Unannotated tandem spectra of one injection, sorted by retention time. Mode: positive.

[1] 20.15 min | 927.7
- (909.8, 1000)
- (892.1, 60)
- (713.7, 462)
- (657.7, 59)
- (639.5, 217)
- (621.5, 190)
- (603.8, 66)
- (515.6, 59)
- (425.5, 89)
- (319.2, 54)

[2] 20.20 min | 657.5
- (639.5, 1000)
- (621.5, 215)
- (613.5, 64)
- (595.6, 56)
- (543.5, 61)
- (513.4, 68)
- (471.5, 79)
- (449.4, 86)
- (443.4, 110)
- (319.3, 61)

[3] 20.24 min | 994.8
- (945.7, 126)
- (927.8, 834)
- (909.9, 599)
- (713.7, 449)
- (657.5, 1000)
- (639.5, 815)
- (621.6, 410)
- (603.6, 93)
- (515.4, 101)
- (449.4, 457)

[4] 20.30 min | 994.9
- (945.8, 102)
- (927.6, 1000)
- (909.7, 707)
- (713.6, 480)
- (657.5, 961)
- (639.6, 731)
- (621.6, 355)
- (449.3, 489)
- (443.5, 102)
- (429.5, 82)

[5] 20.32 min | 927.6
- (909.8, 1000)
- (713.8, 212)
- (639.7, 85)
- (621.5, 135)

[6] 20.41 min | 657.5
- (639.6, 1000)
- (621.6, 140)
- (613.8, 56)
- (595.7, 92)
- (529.2, 54)
- (495.7, 61)
- (469.4, 54)
- (429.4, 108)
- (425.4, 88)
- (331.5, 52)

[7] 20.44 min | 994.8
- (945.8, 112)
- (927.7, 832)
- (909.8, 693)
- (713.7, 443)
- (657.5, 1000)
- (639.6, 749)
- (621.5, 363)
- (515.4, 109)
- (449.4, 480)
- (429.3, 69)

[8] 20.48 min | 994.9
- (945.8, 61)
- (927.8, 762)
- (909.8, 655)
- (713.6, 493)
- (657.6, 1000)
- (639.5, 909)
- (621.5, 468)
- (515.4, 100)
- (449.4, 493)
- (429.5, 73)

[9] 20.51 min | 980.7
- (913.6, 765)
- (895.7, 650)
- (699.6, 443)
- (657.6, 1000)
- (639.5, 787)
- (621.6, 394)
- (531.4, 71)
- (515.4, 73)
- (449.4, 494)
- (431.4, 70)

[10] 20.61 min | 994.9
- (945.8, 83)
- (927.6, 869)
- (909.8, 735)
- (713.7, 381)
- (657.6, 1000)
- (639.5, 754)
- (621.6, 413)
- (531.3, 74)
- (449.3, 515)
- (431.4, 70)

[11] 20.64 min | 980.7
- (931.6, 119)
- (913.8, 947)
- (913.1, 88)
- (895.7, 673)
- (699.6, 537)
- (657.5, 1000)
- (639.5, 941)
- (621.6, 431)
- (515.4, 134)
- (449.4, 511)

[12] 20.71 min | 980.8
- (931.7, 86)
- (913.7, 825)
- (895.7, 577)
- (699.7, 402)
- (689.6, 60)
- (657.6, 1000)
- (639.5, 773)
- (621.5, 304)
- (449.4, 551)
- (429.4, 60)

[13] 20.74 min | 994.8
- (945.7, 76)
- (927.7, 834)
- (909.7, 651)
- (713.6, 535)
- (657.6, 1000)
- (639.6, 902)
- (621.5, 390)
- (515.4, 86)
- (449.4, 357)
- (443.5, 72)

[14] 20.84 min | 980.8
- (913.6, 782)
- (895.7, 889)
- (699.7, 567)
- (657.5, 1000)
- (639.6, 724)
- (621.6, 432)
- (449.4, 504)
- (443.6, 111)
- (431.4, 98)
- (429.5, 85)

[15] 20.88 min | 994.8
- (927.7, 1000)
- (909.8, 715)
- (713.7, 526)
- (657.6, 910)
- (639.5, 784)
- (621.5, 505)
- (595.6, 86)
- (531.5, 121)
- (515.4, 109)
- (449.5, 459)

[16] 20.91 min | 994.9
- (946.0, 80)
- (927.7, 931)
- (909.8, 549)
- (713.5, 365)
- (657.6, 1000)
- (639.6, 798)
- (621.6, 361)
- (595.5, 71)
- (515.4, 74)
- (449.4, 476)

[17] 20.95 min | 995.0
- (945.8, 78)
- (927.8, 838)
- (909.8, 708)
- (713.6, 380)
- (657.6, 1000)
- (639.6, 815)
- (621.6, 530)
- (531.4, 86)
- (449.4, 592)
- (443.5, 123)

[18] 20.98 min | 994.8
- (945.8, 109)
- (927.7, 683)
- (909.8, 643)
- (909.1, 116)
- (713.6, 333)
- (657.6, 1000)
- (639.6, 667)
- (621.6, 337)
- (603.6, 77)
- (449.4, 284)

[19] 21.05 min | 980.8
- (931.7, 61)
- (913.8, 603)
- (913.2, 125)
- (895.8, 725)
- (699.6, 417)
- (657.6, 1000)
- (639.6, 752)
- (621.6, 351)
- (449.4, 494)
- (443.4, 86)

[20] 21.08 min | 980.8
- (931.7, 116)
- (913.6, 796)
- (895.7, 784)
- (699.6, 500)
- (657.5, 1000)
- (639.5, 741)
- (621.7, 429)
- (449.3, 556)
- (443.5, 86)
- (431.4, 108)

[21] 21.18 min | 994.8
- (945.7, 140)
- (927.8, 903)
- (909.7, 708)
- (713.6, 597)
- (657.6, 957)
- (639.6, 1000)
- (621.6, 393)
- (603.8, 100)
- (449.4, 671)
- (431.4, 96)

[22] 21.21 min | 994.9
- (927.7, 948)
- (909.8, 513)
- (713.6, 372)
- (657.6, 1000)
- (639.6, 826)
- (621.6, 316)
- (601.5, 75)
- (595.6, 75)
- (449.3, 604)
- (443.4, 65)

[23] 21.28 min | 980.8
- (914.0, 593)
- (913.4, 196)
- (895.6, 823)
- (699.7, 788)
- (657.6, 924)
- (639.6, 1000)
- (621.5, 253)
- (449.3, 570)
- (425.6, 136)
- (413.3, 91)

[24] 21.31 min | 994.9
- (927.7, 1000)
- (909.7, 654)
- (713.6, 577)
- (657.5, 956)
- (639.6, 906)
- (621.6, 550)
- (603.6, 99)
- (515.3, 110)
- (449.4, 465)
- (393.4, 87)

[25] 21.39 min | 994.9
- (945.8, 138)
- (927.7, 877)
- (909.7, 761)
- (713.5, 354)
- (657.6, 1000)
- (639.6, 870)
- (621.7, 167)
- (513.3, 87)
- (449.5, 512)
- (429.4, 129)

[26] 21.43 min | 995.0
- (945.9, 171)
- (927.7, 879)
- (909.7, 699)
- (713.6, 378)
- (657.6, 1000)
- (639.6, 924)
- (621.6, 498)
- (595.5, 121)
- (515.4, 118)
- (449.3, 478)

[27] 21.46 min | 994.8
- (945.9, 81)
- (927.8, 615)
- (927.1, 88)
- (909.8, 812)
- (713.5, 517)
- (657.6, 1000)
- (639.5, 991)
- (621.6, 459)
- (515.3, 84)
- (449.3, 521)

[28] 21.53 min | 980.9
- (931.7, 154)
- (913.8, 1000)
- (895.8, 604)
- (699.7, 459)
- (657.6, 501)
- (639.6, 791)
- (621.6, 195)
- (603.4, 106)
- (449.4, 508)
- (331.3, 140)

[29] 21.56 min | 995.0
- (927.6, 896)
- (909.8, 688)
- (891.8, 104)
- (713.6, 623)
- (657.5, 968)
- (639.6, 1000)
- (621.6, 331)
- (515.5, 100)
- (449.4, 516)
- (443.2, 110)

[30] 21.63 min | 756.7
- (689.6, 790)
- (671.5, 1000)
- (653.6, 154)
- (463.3, 123)
- (461.5, 78)
- (447.3, 115)
- (429.6, 46)
- (407.4, 70)

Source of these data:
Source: Celastrus orbiculatus
MS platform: Thermo LTQ
Project: 20200424 Celastrace orbiculatus CBNU
